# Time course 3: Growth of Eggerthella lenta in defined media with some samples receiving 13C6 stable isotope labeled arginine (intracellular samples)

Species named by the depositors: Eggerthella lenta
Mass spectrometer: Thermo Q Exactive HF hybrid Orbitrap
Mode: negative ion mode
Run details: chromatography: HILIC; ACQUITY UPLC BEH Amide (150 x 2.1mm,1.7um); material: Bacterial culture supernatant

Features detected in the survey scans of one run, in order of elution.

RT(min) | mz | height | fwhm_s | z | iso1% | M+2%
2.68 | 136.0404 | 1.5e4 | 17 | - | - | -
2.68 | 128.0718 | 1.5e4 | 28 | - | - | -
2.68 | 148.9427 | 1.4e4 | 77 | - | - | -
2.69 | 68.9958 | 2.0e5 | 10 | - | - | -
2.69 | 91.0063 | 3.2e4 | 7 | - | - | -
2.69 | 172.0075 | 3.0e4 | 9 | - | - | -
2.69 | 115.0037 | 2.6e4 | 12 | - | - | -
2.69 | 231.9977 | 2.0e4 | 24 | - | - | -
2.69 | 168.0667 | 1.9e4 | 4 | - | - | -
2.69 | 391.0240 | 1.7e4 | 8 | - | - | -
2.71 | 191.0733 | 2.3e4 | 4 | - | - | -
2.72 | 133.0121 | 1.0e5 | 7 | - | - | -
2.72 | 134.0143 | 3.8e4 | 8 | - | - | -
2.72 | 145.0314 | 2.2e4 | 5 | - | - | -
2.73 | 214.0182 | 5.3e4 | 8 | - | - | -
2.73 | 132.0157 | 4.5e4 | 4 | - | - | -
2.73 | 174.0596 | 2.6e4 | 16 | - | - | -
2.73 | 221.0299 | 1.8e4 | 14 | - | - | -
2.74 | 206.0316 | 3.3e4 | 13 | - | - | -
2.74 | 190.9767 | 2.3e4 | 40 | - | - | -
2.77 | 112.9895 | 2.8e4 | 7 | - | - | -
2.79 | 68.9958 | 2.1e5 | 5 | - | - | -
2.79 | 205.0141 | 1.9e5 | 16 | - | - | -
2.79 | 133.0122 | 1.6e5 | 14 | - | - | -
2.79 | 204.0177 | 1.4e5 | 16 | - | - | -
2.79 | 104.0209 | 1.3e5 | 15 | - | - | -
2.79 | 132.0158 | 8.6e4 | 14 | - | - | -
2.79 | 160.9356 | 7.4e4 | 39 | - | - | -
2.79 | 61.0102 | 6.3e4 | 26 | - | - | -
2.79 | 88.0089 | 6.2e4 | 33 | - | - | -
2.79 | 140.9862 | 5.3e4 | 14 | - | - | -
2.79 | 203.0215 | 4.3e4 | 14 | - | - | -
2.79 | 138.9876 | 3.5e4 | 24 | - | - | -
2.79 | 202.9982 | 3.3e4 | 23 | - | - | -
2.79 | 107.0129 | 3.1e4 | 21 | - | - | -
2.79 | 178.0184 | 2.8e4 | 14 | - | - | -
2.79 | 113.0088 | 2.5e4 | 6 | - | - | -
2.79 | 190.8816 | 2.2e4 | 20 | - | - | -
2.79 | 206.0130 | 1.9e4 | 12 | - | - | -
2.79 | 161.0071 | 1.4e4 | 17 | - | - | -
2.80 | 134.0143 | 7.7e4 | 20 | - | - | -
2.80 | 90.9883 | 5.1e4 | 16 | - | - | -
2.80 | 159.0085 | 2.7e4 | 16 | - | - | -
2.80 | 247.0053 | 2.4e4 | 20 | - | - | -
2.80 | 248.0249 | 2.2e4 | 11 | - | - | -
2.80 | 91.0004 | 1.9e4 | 54 | - | - | -
2.80 | 131.0137 | 1.8e4 | 11 | - | - | -
2.80 | 249.0213 | 1.5e4 | 11 | - | - | -
2.80 | 262.8564 | 1.4e4 | 21 | - | - | -
2.80 | 207.0513 | 1.4e4 | 31 | - | - | -
2.82 | 218.0132 | 2.5e4 | 12 | - | - | -
2.82 | 201.9834 | 1.9e4 | 25 | - | - | -
2.83 | 151.0231 | 3.8e4 | 23 | - | - | -
2.84 | 106.0166 | 1.5e4 | 26 | - | - | -
2.86 | 196.0080 | 2.8e4 | 18 | - | - | -
2.86 | 159.9392 | 2.2e4 | 22 | - | - | -
2.86 | 177.0192 | 1.7e4 | 17 | - | - | -
2.86 | 195.0115 | 1.4e4 | 18 | - | - | -
2.87 | 179.0145 | 3.0e4 | 17 | - | - | -
2.87 | 158.0122 | 2.3e4 | 11 | - | - | -
2.87 | 238.9128 | 1.8e4 | 22 | - | - | -
2.87 | 118.9269 | 1.6e4 | 28 | - | - | -
2.87 | 60.0138 | 1.5e4 | 15 | - | - | -
2.87 | 212.0870 | 1.4e4 | 8 | - | - | -
2.87 | 103.0246 | 1.4e4 | 20 | - | - | -
2.88 | 150.0265 | 1.5e4 | 21 | - | - | -
2.92 | 112.9643 | 3.1e4 | 16 | - | - | -
2.92 | 152.0009 | 2.0e4 | 18 | - | - | -
2.92 | 190.9181 | 1.5e4 | 19 | - | - | -
2.93 | 146.9414 | 1.8e4 | 7 | - | - | -
2.93 | 146.9062 | 1.8e4 | 69 | - | - | -
2.94 | 68.9958 | 2.0e5 | 24 | - | - | -
2.94 | 118.0510 | 1.5e5 | 29 | - | - | -
2.94 | 299.8294 | 2.2e4 | 42 | - | - | -
2.94 | 209.8340 | 1.8e4 | 41 | - | - | -
2.94 | 376.8129 | 1.4e4 | 39 | - | - | -
2.96 | 149.0278 | 2.0e5 | 15 | - | - | -
2.96 | 205.8398 | 5.6e4 | 82 | - | - | -
2.96 | 140.9861 | 4.9e4 | 9 | - | - | -
2.96 | 263.8526 | 3.8e4 | 40 | - | - | -
2.96 | 301.8264 | 2.1e4 | 34 | - | - | -
2.96 | 102.9569 | 1.5e4 | 113 | - | - | -
2.96 | 223.9003 | 1.4e4 | 68 | - | - | -
2.97 | 129.0388 | 3.2e4 | 24 | - | - | -
3.00 | 263.0442 | 1.6e4 | 7 | - | - | -
3.02 | 273.0731 | 8.0e4 | 5 | - | - | -
3.02 | 115.0401 | 6.1e4 | 17 | - | - | -
3.02 | 227.0676 | 4.5e4 | 5 | - | - | -
3.02 | 190.9249 | 3.0e4 | 6 | - | - | -
3.02 | 146.9715 | 1.7e4 | 33 | - | - | -
3.02 | 350.8964 | 1.4e4 | 10 | - | - | -
3.03 | 290.0633 | 5.9e4 | 5 | - | - | -
3.03 | 192.0502 | 3.7e4 | 10 | - | - | -
3.03 | 253.0503 | 2.6e4 | 7 | - | - | -
3.08 | 234.0615 | 2.9e4 | 8 | - | - | -
3.08 | 335.9852 | 2.7e4 | 8 | - | - | -
3.08 | 258.0419 | 1.8e4 | 8 | - | - | -
3.08 | 342.9465 | 1.4e4 | 6 | - | - | -
3.08 | 352.8934 | 1.4e4 | 8 | - | - | -
3.08 | 275.0323 | 1.4e4 | 8 | - | - | -
3.09 | 140.9861 | 5.0e4 | 8 | - | - | -
3.09 | 132.0157 | 2.9e4 | 4 | - | - | -
3.14 | 146.9699 | 1.8e4 | 7 | - | - | -
3.14 | 112.9809 | 1.5e4 | 24 | - | - | -
3.18 | 200.0753 | 2.4e4 | 11 | - | - | -
3.21 | 120.9965 | 1.9e4 | 10 | - | - | -
3.21 | 263.0023 | 1.5e4 | 15 | - | - | -
3.22 | 134.0143 | 3.9e4 | 13 | - | - | -
3.22 | 132.0158 | 2.4e4 | 11 | - | - | -
3.22 | 212.1342 | 1.9e4 | 11 | - | - | -
3.22 | 146.9416 | 1.4e4 | 11 | - | - | -
3.22 | 248.8873 | 1.4e4 | 73 | - | - | -
3.23 | 212.0050 | 2.8e4 | 15 | - | - | -
3.23 | 252.9165 | 2.3e4 | 20 | - | - | -
3.25 | 204.9321 | 2.1e4 | 54 | - | - | -
3.25 | 185.8959 | 1.5e4 | 43 | - | - | -
3.25 | 194.9059 | 1.5e4 | 62 | - | - | -
3.25 | 214.9375 | 1.3e4 | 48 | - | - | -
3.26 | 68.9958 | 2.0e5 | 8 | - | - | -
3.26 | 118.0510 | 1.4e5 | 23 | - | - | -
3.26 | 207.8370 | 5.6e4 | 82 | - | - | -
3.26 | 113.0086 | 2.8e4 | 11 | - | - | -
3.26 | 190.9789 | 1.9e4 | 11 | - | - | -
3.26 | 368.8580 | 1.6e4 | 83 | - | - | -
3.26 | 247.8925 | 1.6e4 | 46 | - | - | -
3.26 | 231.9990 | 1.5e4 | 11 | - | - | -
3.30 | 140.9861 | 5.4e4 | 8 | - | - | -
3.30 | 91.0204 | 4.8e4 | 11 | - | - | -
3.31 | 218.1035 | 4.5e4 | 6 | - | - | -
3.33 | 89.0053 | 8.6e4 | 24 | - | - | -
3.35 | 181.0719 | 2.2e5 | 6 | - | - | -
3.35 | 168.0667 | 9.4e4 | 24 | - | - | -
3.35 | 61.9791 | 3.8e4 | 7 | - | - | -
3.35 | 171.0431 | 3.5e4 | 6 | - | - | -
3.39 | 182.0752 | 1.5e4 | 5 | - | - | -
3.44 | 209.9191 | 2.5e4 | 80 | - | - | -
3.45 | 309.1017 | 2.0e5 | 10 | 1 | 14 | 5
3.47 | 90.9999 | 1.6e4 | 7 | - | - | -
3.47 | 190.8825 | 1.4e4 | 11 | - | - | -
3.49 | 284.8383 | 3.3e4 | 69 | - | - | -
3.50 | 226.9093 | 4.3e4 | 69 | - | - | -
3.50 | 221.8747 | 1.5e4 | 42 | - | - | -
3.51 | 243.8994 | 2.4e5 | 130 | - | - | -
3.51 | 129.0558 | 9.9e4 | 107 | - | - | -
3.51 | 163.8974 | 5.4e4 | 94 | - | - | -
3.51 | 129.9364 | 3.0e4 | 69 | - | - | -
3.51 | 183.8981 | 1.9e4 | 66 | - | - | -
3.51 | 228.9047 | 1.5e4 | 41 | - | - | -
3.51 | 212.0634 | 1.5e4 | 23 | - | - | -
3.51 | 182.9887 | 1.5e4 | 102 | - | - | -
3.53 | 245.8950 | 1.0e5 | 117 | - | - | -
3.53 | 101.9809 | 1.4e4 | 21 | - | - | -
3.54 | 146.9711 | 1.5e4 | 18 | - | - | -
3.55 | 223.9087 | 1.7e4 | 40 | - | - | -
3.56 | 309.8597 | 1.4e4 | 44 | - | - | -
3.58 | 134.0143 | 2.2e4 | 28 | - | - | -
3.59 | 186.8642 | 1.6e4 | 52 | - | - | -
3.60 | 212.0197 | 2.2e4 | 33 | - | - | -
3.63 | 194.8557 | 2.1e4 | 45 | - | - | -
3.63 | 136.8919 | 1.4e4 | 85 | - | - | -
3.64 | 111.0201 | 2.2e5 | 11 | - | - | -
3.64 | 161.9137 | 1.6e4 | 79 | - | - | -
3.65 | 140.9861 | 5.7e4 | 29 | - | - | -
3.65 | 177.9032 | 2.1e4 | 64 | - | - | -
3.68 | 316.9095 | 2.5e4 | 98 | - | - | -
3.68 | 182.0542 | 1.4e4 | 21 | - | - | -
3.69 | 134.8947 | 3.8e4 | 84 | - | - | -
3.69 | 213.8797 | 2.4e4 | 16 | - | - | -
3.72 | 249.0632 | 1.4e4 | 8 | - | - | -
3.73 | 299.8664 | 4.5e4 | 44 | - | - | -
3.73 | 257.9477 | 1.5e4 | 9 | - | - | -
3.73 | 185.0069 | 1.4e4 | 8 | - | - | -
3.74 | 68.9958 | 2.0e5 | 16 | - | - | -
3.74 | 206.9154 | 3.0e4 | 9 | - | - | -
3.75 | 181.0507 | 1.3e5 | 23 | - | - | -
3.75 | 112.9646 | 2.4e4 | 15 | - | - | -
3.75 | 241.8846 | 1.8e4 | 9 | - | - | -
3.75 | 144.0303 | 1.5e4 | 8 | - | - | -
3.77 | 225.0366 | 5.3e4 | 8 | - | - | -
3.77 | 73.0295 | 4.6e4 | 12 | - | - | -
3.77 | 216.9442 | 4.2e4 | 9 | - | - | -
3.77 | 114.0197 | 2.9e4 | 8 | - | - | -
3.77 | 201.9971 | 2.2e4 | 9 | - | - | -
3.77 | 277.8611 | 1.7e4 | 9 | - | - | -
3.77 | 279.8576 | 1.6e4 | 18 | - | - | -
3.77 | 112.9903 | 1.5e4 | 15 | - | - | -
3.78 | 236.0890 | 8.7e4 | 8 | - | - | -
3.78 | 112.9878 | 3.4e4 | 9 | - | - | -
3.78 | 319.0238 | 1.9e4 | 9 | - | - | -
3.78 | 258.0711 | 1.9e4 | 6 | - | - | -
3.78 | 198.0176 | 1.6e4 | 7 | - | - | -
3.80 | 241.0808 | 2.3e4 | 9 | - | - | -
3.80 | 273.0183 | 1.9e4 | 8 | - | - | -
3.80 | 209.0701 | 1.6e4 | 7 | - | - | -
3.80 | 226.8242 | 1.5e4 | 58 | - | - | -
3.80 | 212.0870 | 1.4e4 | 19 | - | - | -
3.82 | 222.8300 | 4.0e4 | 75 | - | - | -
3.82 | 253.8270 | 2.9e4 | 36 | - | - | -
3.82 | 153.8686 | 1.9e4 | 62 | - | - | -
3.82 | 287.0864 | 1.8e4 | 7 | - | - | -
3.83 | 197.8081 | 1.3e5 | 70 | - | - | -
3.83 | 176.0388 | 1.2e5 | 13 | 1 | 8 | -
3.83 | 199.8051 | 6.6e4 | 71 | - | - | -
3.83 | 282.8413 | 5.3e4 | 69 | - | - | -
3.83 | 297.8694 | 3.5e4 | 41 | - | - | -
3.83 | 258.8190 | 2.9e4 | 58 | - | - | -
3.83 | 201.8022 | 1.5e4 | 58 | - | - | -
3.84 | 111.0201 | 2.0e5 | 11 | - | - | -
3.84 | 117.0429 | 1.4e4 | 12 | - | - | -
3.86 | 259.8164 | 1.3e5 | 62 | - | - | -
3.86 | 161.0264 | 2.0e4 | 15 | - | - | -
3.87 | 91.0197 | 4.7e4 | 11 | - | - | -
3.88 | 124.9550 | 2.2e4 | 10 | - | - | -
3.88 | 212.0210 | 1.8e4 | 26 | - | - | -
3.89 | 213.8834 | 3.0e4 | 20 | - | - | -
3.89 | 321.9039 | 1.4e4 | 61 | - | - | -
3.91 | 261.8927 | 5.2e4 | 65 | - | - | -
3.91 | 167.8368 | 3.0e4 | 34 | - | - | -
3.91 | 178.9205 | 2.5e4 | 22 | - | - | -
3.91 | 174.0021 | 2.1e4 | 22 | - | - | -
3.91 | 196.8534 | 2.0e4 | 41 | - | - | -
3.91 | 357.8807 | 1.8e4 | 45 | - | - | -
3.91 | 201.9577 | 1.5e4 | 24 | - | - | -
3.92 | 171.9470 | 1.2e5 | 26 | - | - | -
3.92 | 195.8110 | 1.1e5 | 78 | - | - | -
3.92 | 315.8336 | 7.6e4 | 67 | - | - | -
3.92 | 317.8305 | 5.4e4 | 66 | - | - | -
3.92 | 269.9904 | 4.8e4 | 12 | - | - | -
3.92 | 115.0209 | 3.7e4 | 29 | - | - | -
3.92 | 224.8272 | 3.6e4 | 92 | - | - | -
3.92 | 256.8222 | 2.8e4 | 66 | - | - | -
3.92 | 157.0119 | 2.3e4 | 30 | - | - | -
3.92 | 117.9191 | 2.3e4 | 26 | - | - | -
3.92 | 249.9222 | 2.2e4 | 11 | - | - | -
3.92 | 215.8864 | 1.8e4 | 21 | - | - | -
3.92 | 253.0003 | 1.6e4 | 13 | - | - | -
3.92 | 285.9644 | 1.5e4 | 9 | - | - | -
3.92 | 118.9269 | 1.5e4 | 18 | - | - | -
3.92 | 205.9395 | 1.5e4 | 23 | - | - | -
3.92 | 184.9657 | 1.4e4 | 12 | - | - | -
3.92 | 229.9012 | 1.4e4 | 92 | - | - | -
3.93 | 185.0584 | 1.6e4 | 10 | - | - | -
3.93 | 172.9470 | 1.5e4 | 23 | - | - | -
3.93 | 231.9950 | 1.4e4 | 15 | - | - | -
3.95 | 187.9081 | 1.4e4 | 30 | - | - | -
3.95 | 146.9715 | 1.3e4 | 27 | - | - | -
3.96 | 169.8341 | 2.8e4 | 50 | - | - | -
3.96 | 325.9409 | 1.7e4 | 10 | - | - | -
3.96 | 301.8634 | 1.3e4 | 57 | - | - | -
3.97 | 188.9493 | 5.4e4 | 30 | - | - | -
3.97 | 225.0367 | 3.2e4 | 7 | - | - | -
3.97 | 213.8895 | 2.7e4 | 25 | - | - | -
3.97 | 149.0455 | 2.2e4 | 8 | - | - | -
3.97 | 101.0245 | 2.2e4 | 18 | - | - | -
3.97 | 229.9525 | 1.9e4 | 21 | - | - | -
3.97 | 195.0512 | 1.8e4 | 5 | - | - | -
3.97 | 144.9594 | 1.5e4 | 27 | - | - | -
3.98 | 284.9377 | 3.4e4 | 10 | - | - | -
4.02 | 197.9633 | 5.0e4 | 19 | - | - | -
4.02 | 113.0074 | 3.3e4 | 29 | - | - | -
4.02 | 325.1845 | 3.0e4 | 21 | - | - | -
4.02 | 281.0087 | 1.9e4 | 12 | - | - | -
4.03 | 263.8896 | 3.2e4 | 70 | - | - | -
4.03 | 261.8137 | 1.9e4 | 38 | - | - | -
4.03 | 112.9808 | 1.6e4 | 26 | - | - | -
4.03 | 171.8316 | 1.4e4 | 44 | - | - | -
4.07 | 140.0354 | 3.4e4 | 12 | - | - | -
4.07 | 218.0131 | 3.1e4 | 12 | - | - | -
4.07 | 119.9470 | 2.9e4 | 70 | - | - | -
4.07 | 333.8389 | 2.2e4 | 23 | - | - | -
4.07 | 311.1690 | 2.1e4 | 19 | - | - | -
4.07 | 354.0318 | 1.6e4 | 44 | - | - | -
4.07 | 114.9899 | 1.5e4 | 41 | - | - | -
4.07 | 226.9787 | 1.4e4 | 8 | - | - | -
4.08 | 140.9862 | 6.8e4 | 33 | - | - | -
4.08 | 112.9634 | 3.8e4 | 16 | - | - | -
4.11 | 111.0201 | 1.6e5 | 9 | - | - | -
4.11 | 240.8556 | 1.5e4 | 10 | - | - | -
4.14 | 277.1845 | 2.2e4 | 14 | - | - | -
4.14 | 291.2003 | 1.9e4 | 16 | - | - | -
4.14 | 91.0002 | 1.4e4 | 4 | - | - | -
4.15 | 305.0129 | 4.8e4 | 27 | - | - | -
4.15 | 187.0977 | 1.4e4 | 116 | - | - | -
4.15 | 469.7814 | 1.3e4 | 9 | - | - | -
4.16 | 213.7841 | 1.7e4 | 10 | - | - | -
4.16 | 89.0093 | 1.4e4 | 27 | - | - | -
4.17 | 111.0201 | 1.9e5 | 11 | - | - | -
4.17 | 320.0738 | 4.1e4 | 7 | - | - | -
4.17 | 303.0836 | 3.4e4 | 7 | - | - | -
4.17 | 100.9610 | 2.5e4 | 17 | - | - | -
4.17 | 258.0810 | 1.7e4 | 7 | - | - | -
4.19 | 239.7606 | 7.5e4 | 8 | - | - | -
4.19 | 213.0495 | 4.4e4 | 5 | - | - | -
4.19 | 244.9868 | 3.2e4 | 6 | - | - | -
4.19 | 257.0782 | 3.1e4 | 6 | - | - | -
4.19 | 241.8395 | 2.7e4 | 8 | - | - | -
4.19 | 182.8107 | 2.6e4 | 13 | - | - | -
4.19 | 245.7526 | 2.5e4 | 7 | - | - | -
4.19 | 251.7871 | 2.4e4 | 9 | - | - | -
4.19 | 343.8166 | 2.2e4 | 8 | - | - | -
4.19 | 165.0192 | 2.0e4 | 24 | - | - | -
4.19 | 228.9937 | 1.9e4 | 20 | - | - | -
4.19 | 305.7640 | 1.9e4 | 8 | - | - | -
4.19 | 135.9451 | 1.6e4 | 35 | - | - | -
4.19 | 319.8279 | 1.5e4 | 16 | - | - | -
4.20 | 301.7695 | 2.2e5 | 9 | - | - | -
4.20 | 299.7719 | 1.5e5 | 8 | 1 | 6 | -
4.20 | 241.7581 | 1.2e5 | 8 | - | - | -
4.20 | 208.0577 | 1.0e5 | 5 | - | - | -
4.20 | 243.7554 | 9.0e4 | 8 | - | - | -
4.20 | 248.7411 | 5.9e4 | 8 | - | - | -
4.20 | 290.9925 | 5.4e4 | 5 | - | - | -
4.20 | 259.0549 | 4.8e4 | 5 | - | - | -
4.20 | 226.9863 | 4.3e4 | 5 | - | - | -
4.20 | 224.9883 | 3.7e4 | 5 | - | - | -
4.20 | 181.0386 | 3.1e4 | 4 | - | - | -
4.20 | 283.7103 | 2.8e4 | 6 | - | - | -
4.20 | 361.7810 | 2.8e4 | 9 | - | - | -
4.20 | 224.8493 | 2.4e4 | 10 | - | - | -
4.20 | 268.7772 | 2.4e4 | 8 | - | - | -
4.20 | 296.6867 | 2.3e4 | 4 | - | - | -
4.20 | 259.7316 | 2.2e4 | 8 | - | - | -
4.20 | 230.0395 | 1.9e4 | 4 | - | - | -
4.20 | 234.8090 | 1.8e4 | 11 | - | - | -
4.20 | 297.9539 | 1.7e4 | 5 | - | - | -
4.20 | 341.8190 | 1.7e4 | 6 | - | - | -
4.20 | 328.7887 | 1.6e4 | 6 | - | - | -
4.20 | 280.9635 | 1.5e4 | 3 | - | - | -
4.20 | 202.7963 | 1.4e4 | 4 | - | - | -
4.21 | 206.7893 | 2.4e5 | 10 | - | - | -
4.21 | 277.7582 | 2.3e5 | 7 | - | - | -
4.21 | 204.7916 | 1.7e5 | 10 | - | - | -
4.21 | 303.7667 | 1.3e5 | 8 | - | - | -
4.21 | 345.7194 | 8.7e4 | 7 | - | - | -
4.21 | 287.7055 | 7.3e4 | 6 | - | - | -
4.21 | 347.7170 | 5.9e4 | 7 | - | - | -
4.21 | 270.9462 | 5.3e4 | 8 | - | - | -
4.21 | 343.7216 | 4.1e4 | 7 | - | - | -
4.21 | 226.9966 | 3.9e4 | 81 | - | - | -
4.21 | 294.6887 | 3.8e4 | 5 | - | - | -
4.21 | 165.8946 | 3.4e4 | 10 | - | - | -
4.21 | 113.0074 | 3.3e4 | 14 | - | - | -
4.21 | 307.9826 | 3.1e4 | 4 | - | - | -
4.21 | 289.7029 | 2.9e4 | 5 | - | - | -
4.21 | 226.8472 | 2.5e4 | 7 | - | - | -
4.21 | 329.6579 | 2.3e4 | 5 | - | - | -
4.21 | 331.6554 | 2.3e4 | 4 | - | - | -
4.21 | 185.8176 | 2.3e4 | 8 | - | - | -
4.21 | 266.7798 | 1.8e4 | 6 | - | - | -
4.21 | 112.9811 | 1.8e4 | 15 | - | - | -
4.21 | 265.7929 | 1.7e4 | 8 | - | - | -
4.21 | 324.9730 | 1.6e4 | 4 | - | - | -
4.21 | 349.7144 | 1.5e4 | 5 | - | - | -
4.21 | 249.7896 | 1.5e4 | 7 | - | - | -
4.21 | 214.8347 | 1.5e4 | 9 | - | - | -
4.21 | 146.9708 | 1.4e4 | 27 | - | - | -
4.22 | 285.7080 | 7.3e4 | 7 | - | - | -
4.22 | 61.9975 | 3.6e4 | 4 | - | - | -
4.22 | 229.8152 | 3.4e4 | 10 | - | - | -
4.22 | 243.8374 | 2.6e4 | 10 | - | - | -
4.22 | 257.7340 | 2.1e4 | 7 | - | - | -
4.22 | 212.1341 | 1.7e4 | 19 | - | - | -
4.22 | 124.9244 | 1.4e4 | 8 | - | - | -
4.22 | 262.8275 | 1.4e4 | 7 | - | - | -
4.22 | 305.8423 | 1.4e4 | 7 | - | - | -
4.24 | 250.7391 | 1.3e5 | 7 | - | - | -
4.24 | 275.7602 | 1.2e5 | 7 | - | - | -
4.24 | 279.7561 | 1.1e5 | 7 | - | - | -
4.24 | 252.7368 | 9.3e4 | 7 | - | - | -
4.24 | 272.9441 | 4.9e4 | 8 | - | - | -
4.24 | 187.8148 | 3.4e4 | 11 | - | - | -
4.24 | 61.9798 | 2.6e4 | 6 | - | - | -
4.24 | 309.8008 | 2.5e4 | 8 | - | - | -
4.24 | 112.9645 | 2.3e4 | 6 | - | - | -
4.24 | 254.7344 | 2.2e4 | 5 | - | - | -
4.24 | 210.7838 | 2.1e4 | 7 | - | - | -
4.24 | 302.7694 | 1.8e4 | 8 | - | - | -
4.24 | 212.0211 | 1.7e4 | 8 | - | - | -
4.24 | 207.8470 | 1.5e4 | 6 | - | - | -
4.25 | 224.7630 | 2.4e5 | 8 | - | - | -
4.25 | 235.8057 | 2.0e5 | 9 | - | - | -
4.25 | 176.8174 | 1.9e5 | 14 | - | - | -
4.25 | 208.7866 | 1.3e5 | 9 | - | - | -
4.25 | 220.7670 | 1.3e5 | 8 | - | - | -
4.25 | 226.7612 | 5.2e4 | 9 | - | - | -
4.25 | 216.8183 | 2.7e4 | 11 | - | - | -
4.25 | 311.7985 | 2.7e4 | 9 | - | - | -
4.25 | 256.8345 | 2.2e4 | 8 | - | - | -
4.25 | 173.0092 | 2.1e4 | 16 | - | - | -
4.25 | 359.7834 | 2.0e4 | 10 | - | - | -
4.25 | 212.8367 | 1.3e4 | 7 | - | - | -
4.29 | 180.8131 | 1.3e5 | 14 | - | - | -
4.29 | 90.9878 | 5.3e4 | 14 | - | - | -
4.29 | 265.8775 | 5.3e4 | 56 | - | - | -
4.29 | 178.0546 | 3.5e4 | 9 | - | - | -
4.29 | 329.1909 | 2.7e4 | 21 | - | - | -
4.30 | 368.8580 | 1.7e4 | 8 | - | - | -
4.30 | 146.9413 | 1.6e4 | 17 | - | - | -
4.30 | 236.0050 | 1.5e4 | 29 | - | - | -
4.33 | 91.0078 | 1.8e4 | 6 | - | - | -
